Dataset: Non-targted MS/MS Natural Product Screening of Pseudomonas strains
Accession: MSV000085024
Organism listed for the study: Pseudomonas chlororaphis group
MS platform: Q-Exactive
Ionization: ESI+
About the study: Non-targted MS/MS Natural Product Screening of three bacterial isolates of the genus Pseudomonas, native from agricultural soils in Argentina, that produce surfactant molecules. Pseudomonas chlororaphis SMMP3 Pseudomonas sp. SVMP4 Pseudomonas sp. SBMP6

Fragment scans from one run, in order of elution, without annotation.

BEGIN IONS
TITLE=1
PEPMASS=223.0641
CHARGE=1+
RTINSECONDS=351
82.892 6
96.972 11
112.967 29
116.053 7
140.962 28
141.030 12
149.023 26
158.972 34
159.041 18
171.015 24
171.969 5
173.119 9
176.981 58
177.054 6
177.127 10
194.991 7
197.066 10
199.997 46
206.083 10
207.032 13
209.012 13
223.064 100
END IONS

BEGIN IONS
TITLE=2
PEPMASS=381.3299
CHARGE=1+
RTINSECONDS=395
129.048 10
131.027 2
145.043 17
156.841 1
164.028 1
175.831 1
307.099 2
307.151 2
307.186 2
340.357 6
347.289 1
363.317 6
365.298 4
381.329 100
END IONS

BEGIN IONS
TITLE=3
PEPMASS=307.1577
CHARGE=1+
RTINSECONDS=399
197.012 18
198.991 13
205.213 6
210.992 8
213.006 27
214.985 48
225.042 13
229.001 100
230.982 9
232.996 16
239.058 21
241.040 12
247.012 22
255.053 22
257.032 41
267.091 9
307.156 78
END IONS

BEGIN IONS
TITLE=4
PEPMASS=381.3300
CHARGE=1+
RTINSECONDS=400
95.017 1
113.017 1
126.151 1
129.048 11
131.028 2
140.181 1
145.043 17
147.023 1
166.964 1
171.118 1
307.119 1
307.170 2
307.204 2
340.356 4
345.271 1
347.288 2
363.318 7
365.302 3
381.329 100
END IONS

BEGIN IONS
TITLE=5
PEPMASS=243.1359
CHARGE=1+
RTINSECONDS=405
83.086 6
85.102 7
109.102 10
179.023 6
230.247 7
243.136 100
END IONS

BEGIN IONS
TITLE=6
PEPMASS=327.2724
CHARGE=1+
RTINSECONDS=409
77.006 30
81.070 3
95.016 100
97.101 4
109.101 4
118.032 9
307.140 3
307.188 4
307.221 3
309.260 5
327.272 45
END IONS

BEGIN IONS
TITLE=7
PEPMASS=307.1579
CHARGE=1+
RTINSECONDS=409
197.011 15
198.991 14
213.006 19
214.986 46
217.002 3
225.043 14
229.002 100
230.981 9
231.018 4
232.995 14
239.059 17
241.038 11
247.012 22
248.991 6
252.018 3
255.053 19
257.033 29
267.090 8
275.043 7
283.085 8
307.157 44
END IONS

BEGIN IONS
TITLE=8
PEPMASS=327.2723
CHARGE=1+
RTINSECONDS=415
77.006 35
81.071 4
95.016 100
95.086 4
97.102 4
113.027 4
118.032 12
309.263 4
327.273 48
END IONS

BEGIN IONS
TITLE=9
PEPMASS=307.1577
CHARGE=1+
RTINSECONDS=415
149.024 7
197.012 16
198.991 12
210.991 4
213.007 29
214.986 39
225.043 15
229.001 100
230.981 9
232.996 15
239.059 20
241.037 16
247.012 19
248.992 7
252.017 6
255.054 22
257.033 30
267.090 10
275.044 4
283.085 6
307.157 46
END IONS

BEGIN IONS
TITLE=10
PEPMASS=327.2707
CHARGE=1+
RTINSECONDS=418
77.006 33
81.070 3
95.016 100
95.086 3
118.032 11
309.259 4
327.275 18
END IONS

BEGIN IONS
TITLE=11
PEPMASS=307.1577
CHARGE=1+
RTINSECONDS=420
196.975 3
197.011 17
198.991 11
210.990 5
213.007 33
214.986 45
225.043 17
229.002 100
230.981 11
231.018 3
232.996 16
239.059 22
241.038 16
247.012 25
248.992 7
252.018 5
255.054 24
257.033 31
267.090 10
275.043 7
283.085 8
307.157 54
END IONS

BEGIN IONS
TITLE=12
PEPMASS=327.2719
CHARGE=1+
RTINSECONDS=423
77.006 32
81.071 4
95.016 100
95.086 3
97.101 4
118.032 13
309.261 4
327.272 43
END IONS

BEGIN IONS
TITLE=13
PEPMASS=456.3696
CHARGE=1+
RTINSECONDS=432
137.009 4
153.003 22
155.019 23
171.014 100
179.055 11
194.030 5
197.066 52
220.082 4
391.305 4
415.342 3
433.353 30
END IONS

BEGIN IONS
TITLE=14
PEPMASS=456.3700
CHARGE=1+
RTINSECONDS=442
137.008 3
153.003 24
155.019 20
171.014 100
179.055 11
194.030 4
197.066 47
220.082 3
307.254 3
391.307 5
433.352 27
END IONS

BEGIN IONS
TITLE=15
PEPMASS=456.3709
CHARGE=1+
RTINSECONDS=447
137.008 3
153.003 21
155.019 17
171.014 100
179.055 13
194.031 6
197.066 46
220.082 4
391.305 4
433.353 28
END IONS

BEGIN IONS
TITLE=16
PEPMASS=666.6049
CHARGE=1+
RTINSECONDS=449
137.009 3
153.003 22
155.019 23
171.014 100
194.029 5
391.306 20
407.300 4
643.590 16
END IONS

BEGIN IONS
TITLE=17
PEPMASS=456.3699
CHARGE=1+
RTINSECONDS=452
137.008 4
153.003 19
155.019 20
171.014 100
179.055 12
194.030 5
197.066 45
220.082 3
391.305 4
433.353 29
END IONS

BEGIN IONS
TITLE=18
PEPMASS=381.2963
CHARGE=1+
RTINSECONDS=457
129.048 35
145.043 83
159.116 32
307.206 39
307.254 100
307.290 70
363.317 32
END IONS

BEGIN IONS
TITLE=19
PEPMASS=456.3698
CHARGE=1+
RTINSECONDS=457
153.003 23
155.019 21
171.014 100
179.055 11
194.030 4
197.066 50
220.082 3
391.306 4
415.344 3
433.353 29
END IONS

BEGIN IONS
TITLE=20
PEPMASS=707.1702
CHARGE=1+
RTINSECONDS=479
202.084 4
265.325 4
307.231 5
307.272 11
307.307 11
409.440 4
612.064 4
707.168 100
END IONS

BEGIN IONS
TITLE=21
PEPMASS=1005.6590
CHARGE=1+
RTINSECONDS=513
147.193 5
155.169 7
173.133 32
201.160 6
209.032 6
210.934 6
307.241 11
307.285 20
307.315 12
1005.654 100
END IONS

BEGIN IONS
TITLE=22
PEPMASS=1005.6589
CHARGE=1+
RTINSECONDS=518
157.154 6
173.132 31
275.129 6
307.217 10
307.258 15
307.294 15
659.850 7
1005.657 100
END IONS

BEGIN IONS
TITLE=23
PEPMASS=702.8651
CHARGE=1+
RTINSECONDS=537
90.977 35
158.964 46
226.951 100
294.938 4
307.297 5
307.339 4
307.370 3
362.926 21
430.911 7
END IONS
